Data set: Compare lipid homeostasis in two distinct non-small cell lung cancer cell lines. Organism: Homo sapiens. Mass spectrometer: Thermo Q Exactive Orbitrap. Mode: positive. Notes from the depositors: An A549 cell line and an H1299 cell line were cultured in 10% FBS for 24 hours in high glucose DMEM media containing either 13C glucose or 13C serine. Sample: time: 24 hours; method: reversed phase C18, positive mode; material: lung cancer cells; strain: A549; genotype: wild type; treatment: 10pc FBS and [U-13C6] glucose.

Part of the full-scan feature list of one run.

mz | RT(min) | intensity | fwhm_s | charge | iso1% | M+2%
649.6166 | 14.78 | 2.4e5 | 4 | - | - | -
647.6116 | 14.78 | 2.4e5 | 8 | - | - | -
648.5527 | 14.79 | 1.5e6 | 7 | 1 | 45 | 54
673.5890 | 14.79 | 1.3e6 | 23 | 1 | 53 | -
643.5976 | 14.79 | 1.3e6 | 7 | 1 | 46 | 46
820.7400 | 14.79 | 1.1e6 | 21 | - | - | -
822.6737 | 14.79 | 9.2e5 | 10 | 1 | 77 | 28
656.5797 | 14.79 | 6.1e5 | 10 | 1 | 57 | 105
342.2989 | 14.79 | 5.6e5 | 7 | - | - | -
655.6361 | 14.79 | 5.1e5 | 7 | 1 | 58 | 66
610.5668 | 14.79 | 4.6e5 | 8 | 1 | 42 | 28
651.6224 | 14.79 | 4.1e5 | 6 | 1 | 58 | -
654.5713 | 14.79 | 3.7e5 | 9 | - | - | -
897.6542 | 14.79 | 2.9e5 | 8 | - | - | -
620.6003 | 14.79 | 2.8e5 | 9 | - | - | -
652.5667 | 14.79 | 2.7e5 | 8 | - | - | -
882.7393 | 14.79 | 2.6e5 | 13 | - | - | -
624.6324 | 14.79 | 2.5e5 | 6 | - | - | -
339.2888 | 14.79 | 2.4e5 | 12 | - | - | -
664.6061 | 14.79 | 2.3e5 | 6 | - | - | -
870.6956 | 14.81 | 1.6e6 | 12 | 1 | 61 | 58
873.7053 | 14.81 | 1.5e6 | 12 | 1 | 85 | 89
877.7186 | 14.81 | 1.0e6 | 11 | - | - | -
608.5601 | 14.81 | 7.6e5 | 9 | 1 | 54 | -
645.5424 | 14.81 | 6.1e5 | 8 | 1 | 46 | -
605.5502 | 14.81 | 4.9e5 | 11 | 1 | 52 | -
895.6833 | 14.81 | 4.3e5 | 10 | 1 | 81 | -
676.6600 | 14.81 | 3.5e5 | 11 | 1 | 52 | -
921.7003 | 14.81 | 3.0e5 | 18 | - | - | -
655.5763 | 14.81 | 2.9e5 | 10 | - | - | -
619.5979 | 14.81 | 2.3e5 | 6 | - | - | -
622.6070 | 14.81 | 2.3e5 | 8 | - | - | -
770.6765 | 14.82 | 7.0e5 | 190 | - | - | -
825.6935 | 14.82 | 4.5e5 | 34 | - | - | -
897.6956 | 14.82 | 4.2e5 | 11 | 1 | 59 | 75
878.7900 | 14.82 | 3.3e5 | 53 | - | - | -
883.7410 | 14.82 | 3.0e5 | 11 | - | - | -
892.6765 | 14.84 | 5.0e5 | 11 | 1 | 54 | 62
874.6274 | 14.84 | 3.0e5 | 8 | 1 | 74 | -
852.6474 | 14.85 | 1.1e6 | 7 | 1 | 60 | 46
